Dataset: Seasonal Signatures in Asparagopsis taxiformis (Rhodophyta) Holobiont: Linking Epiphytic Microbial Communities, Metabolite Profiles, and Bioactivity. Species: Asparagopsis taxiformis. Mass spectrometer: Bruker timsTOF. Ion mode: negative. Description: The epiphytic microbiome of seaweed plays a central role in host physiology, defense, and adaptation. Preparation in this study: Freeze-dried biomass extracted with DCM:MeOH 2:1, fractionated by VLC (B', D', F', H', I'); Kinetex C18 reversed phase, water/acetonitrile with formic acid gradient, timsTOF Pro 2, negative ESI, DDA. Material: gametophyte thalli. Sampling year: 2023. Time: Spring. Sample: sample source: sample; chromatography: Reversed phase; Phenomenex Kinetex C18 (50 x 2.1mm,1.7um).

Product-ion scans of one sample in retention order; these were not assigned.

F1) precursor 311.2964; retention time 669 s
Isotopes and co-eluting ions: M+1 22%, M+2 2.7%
170.8448 ... 1
311.2968 ... 100

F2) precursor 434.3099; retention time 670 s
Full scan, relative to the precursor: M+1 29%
312.2906 ... 7
337.3113 ... 100
338.3141 ... 34
339.3191 ... 6

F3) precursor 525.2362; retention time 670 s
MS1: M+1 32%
126.9045 ... 27
389.2536 ... 36
525.2366 ... 100

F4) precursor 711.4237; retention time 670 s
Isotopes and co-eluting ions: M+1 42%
126.9052 ... 100
329.0840 ... 23
361.1013 ... 23
678.3791 ... 24
709.4111 ... 23
711.4194 ... 72

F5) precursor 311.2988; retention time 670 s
185.0508 ... 2
266.2883 ... 1
274.8810 ... 1
311.2959 ... 100

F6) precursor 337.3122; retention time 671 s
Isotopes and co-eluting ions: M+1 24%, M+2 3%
337.3124 ... 100

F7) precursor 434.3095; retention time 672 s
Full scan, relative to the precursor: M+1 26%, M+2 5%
139.0218 ... 15
312.2919 ... 14
337.3123 ... 100
338.3156 ... 30

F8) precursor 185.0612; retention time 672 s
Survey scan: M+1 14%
185.0611 ... 100

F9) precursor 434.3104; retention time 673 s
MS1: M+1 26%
312.2944 ... 14
337.3117 ... 100
338.3166 ... 23

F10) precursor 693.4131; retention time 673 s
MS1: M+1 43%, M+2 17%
126.9059 ... 39
216.8358 ... 14
218.8308 ... 22
661.3875 ... 100
662.3901 ... 46
663.3973 ... 16

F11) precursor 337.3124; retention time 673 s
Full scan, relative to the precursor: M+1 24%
258.6757 ... 2
337.3123 ... 100

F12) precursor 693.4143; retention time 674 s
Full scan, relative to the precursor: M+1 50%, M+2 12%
126.9053 ... 74
218.8338 ... 29
286.0269 ... 20
661.3859 ... 100
662.3881 ... 73

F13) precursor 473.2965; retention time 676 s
126.9061 ... 73
163.0783 ... 80
219.0867 ... 100
457.3564 ... 100

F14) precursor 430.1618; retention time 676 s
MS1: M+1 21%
161.1015 ... 6
192.9895 ... 5
337.3123 ... 4
353.1013 ... 4
365.1653 ... 23
430.1624 ... 100

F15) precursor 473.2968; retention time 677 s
126.9051 ... 58
219.0899 ... 100
220.0908 ... 65
457.3611 ... 59

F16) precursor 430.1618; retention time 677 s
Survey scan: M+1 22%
149.0602 ... 5
365.1617 ... 10
366.1660 ... 6
430.1618 ... 100

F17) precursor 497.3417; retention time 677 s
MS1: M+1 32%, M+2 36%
126.9051 ... 51
299.0433 ... 39
363.1865 ... 93
364.1881 ... 100
365.1854 ... 60
433.2622 ... 73
434.2654 ... 60
435.2710 ... 40
451.2876 ... 30

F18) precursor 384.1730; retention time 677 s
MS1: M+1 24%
337.3147 ... 33
338.3132 ... 20
384.1745 ... 100

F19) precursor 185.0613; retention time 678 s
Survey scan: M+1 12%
159.0488 ... 31
185.0638 ... 100

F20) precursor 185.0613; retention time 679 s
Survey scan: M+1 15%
185.0616 ... 100

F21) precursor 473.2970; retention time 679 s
219.0867 ... 100
311.2971 ... 67

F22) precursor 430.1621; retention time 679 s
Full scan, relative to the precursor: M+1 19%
126.9041 ... 6
365.1543 ... 10
365.1642 ... 9
430.1617 ... 100

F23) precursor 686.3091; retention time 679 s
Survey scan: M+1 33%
126.9068 ... 28
626.5757 ... 16
641.5722 ... 100

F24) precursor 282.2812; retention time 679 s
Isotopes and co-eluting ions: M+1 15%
281.2479 ... 100

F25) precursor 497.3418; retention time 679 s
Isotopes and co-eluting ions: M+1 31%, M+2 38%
126.9064 ... 15
265.9873 ... 17
363.1867 ... 100
364.1884 ... 42
365.1874 ... 15
433.2571 ... 30
434.2537 ... 28
434.2697 ... 41

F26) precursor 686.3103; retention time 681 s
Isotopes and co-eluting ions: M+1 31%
255.2346 ... 27
312.2911 ... 51
313.2979 ... 38
496.2816 ... 27
541.2709 ... 23
626.5612 ... 26
641.5739 ... 100
642.5752 ... 42

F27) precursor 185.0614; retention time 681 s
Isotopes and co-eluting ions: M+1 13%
117.0908 ... 100
185.0611 ... 98

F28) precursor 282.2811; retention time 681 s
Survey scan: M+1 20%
282.2783 ... 100

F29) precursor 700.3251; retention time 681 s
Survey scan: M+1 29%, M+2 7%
126.9066 ... 13
312.2930 ... 100
313.2899 ... 56
456.2670 ... 14
476.2751 ... 23
496.2837 ... 16
641.5720 ... 98
642.5753 ... 37

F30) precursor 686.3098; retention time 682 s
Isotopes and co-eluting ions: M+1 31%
126.9055 ... 65
312.2931 ... 99
476.2773 ... 31
641.5747 ... 100

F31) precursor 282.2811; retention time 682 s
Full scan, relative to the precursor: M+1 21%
281.2480 ... 78
282.2757 ... 100

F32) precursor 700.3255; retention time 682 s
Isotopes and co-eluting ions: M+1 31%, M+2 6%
118.9935 ... 10
264.9888 ... 9
312.2915 ... 100
313.2998 ... 12
456.2709 ... 10
457.2726 ... 10
476.2798 ... 18
496.2824 ... 23
641.5764 ... 59
642.5743 ... 21

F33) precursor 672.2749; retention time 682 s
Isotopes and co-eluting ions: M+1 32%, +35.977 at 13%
282.2810 ... 100
283.2829 ... 15

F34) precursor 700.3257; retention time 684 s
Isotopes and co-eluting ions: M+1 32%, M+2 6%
126.9057 ... 17
305.0027 ... 13
312.2898 ... 100
313.2940 ... 20
406.0352 ... 9
456.2738 ... 6
476.2787 ... 34
477.2739 ... 6
496.2797 ... 18
497.2914 ... 6
516.2869 ... 16
641.5767 ... 52
642.5742 ... 20

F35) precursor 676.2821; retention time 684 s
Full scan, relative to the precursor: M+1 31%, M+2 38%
126.9041 ... 100
283.2804 ... 49
283.2876 ... 45
284.2891 ... 57

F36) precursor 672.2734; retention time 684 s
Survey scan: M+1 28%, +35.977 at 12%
282.2811 ... 100
283.2841 ... 15

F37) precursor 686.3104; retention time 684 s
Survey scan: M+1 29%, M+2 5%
126.9039 ... 35
126.9200 ... 21
131.9426 ... 25
255.2342 ... 26
312.2905 ... 100
313.2959 ... 25
476.2831 ... 31
640.5530 ... 30
641.5763 ... 74

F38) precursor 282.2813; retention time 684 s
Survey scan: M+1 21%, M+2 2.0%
282.2808 ... 100

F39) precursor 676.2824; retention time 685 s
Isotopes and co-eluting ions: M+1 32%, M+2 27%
126.9056 ... 100
614.3261 ... 75

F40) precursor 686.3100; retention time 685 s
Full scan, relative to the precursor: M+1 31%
312.2924 ... 100
313.2912 ... 28
641.5759 ... 84
642.5780 ... 21

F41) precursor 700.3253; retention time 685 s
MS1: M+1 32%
126.9053 ... 10
284.9965 ... 7
304.9987 ... 11
305.0091 ... 7
312.2917 ... 100
313.2950 ... 16
456.2670 ... 16
476.2601 ... 12
476.2798 ... 20
477.2777 ... 9
496.2632 ... 8
496.2867 ... 9
516.2794 ... 7
517.2945 ... 7
540.2737 ... 13
641.5714 ... 51
642.5826 ... 17

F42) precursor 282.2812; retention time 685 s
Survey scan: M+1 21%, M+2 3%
281.2508 ... 100

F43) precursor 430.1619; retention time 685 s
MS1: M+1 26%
126.9060 ... 4
365.1624 ... 10
430.1618 ... 100

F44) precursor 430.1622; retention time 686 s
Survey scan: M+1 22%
126.9057 ... 2
232.9329 ... 1
365.1679 ... 2
430.1617 ... 100

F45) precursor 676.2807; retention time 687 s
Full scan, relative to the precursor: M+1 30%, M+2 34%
126.9052 ... 100
283.2796 ... 68

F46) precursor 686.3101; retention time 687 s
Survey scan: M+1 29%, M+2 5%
312.2845 ... 100
312.2927 ... 74
313.2924 ... 45
476.2798 ... 46
641.5735 ... 89
642.5695 ... 32

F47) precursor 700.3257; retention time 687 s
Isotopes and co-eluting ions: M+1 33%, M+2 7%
126.9059 ... 8
244.9866 ... 4
284.9995 ... 4
312.2917 ... 100
313.2937 ... 17
426.2804 ... 4
456.2732 ... 12
457.2747 ... 4
476.2751 ... 19
496.2631 ... 4
496.2864 ... 6
497.2840 ... 6
516.2878 ... 9
517.2856 ... 4
540.2733 ... 7
641.5737 ... 17
642.5770 ... 14

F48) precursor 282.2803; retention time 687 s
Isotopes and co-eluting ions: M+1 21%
281.2466 ... 100

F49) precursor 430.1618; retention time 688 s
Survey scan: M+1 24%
126.9054 ... 3
232.9345 ... 2
365.1550 ... 1
365.1678 ... 1
430.1623 ... 100

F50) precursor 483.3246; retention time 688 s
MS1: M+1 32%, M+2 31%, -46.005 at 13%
185.0612 ... 100
186.0663 ... 18

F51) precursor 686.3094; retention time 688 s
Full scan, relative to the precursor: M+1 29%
268.9240 ... 25
312.2905 ... 100
313.2897 ... 36
391.0098 ... 46
476.2784 ... 47
496.2905 ... 31
502.5627 ... 31
641.5762 ... 52
642.5706 ... 36
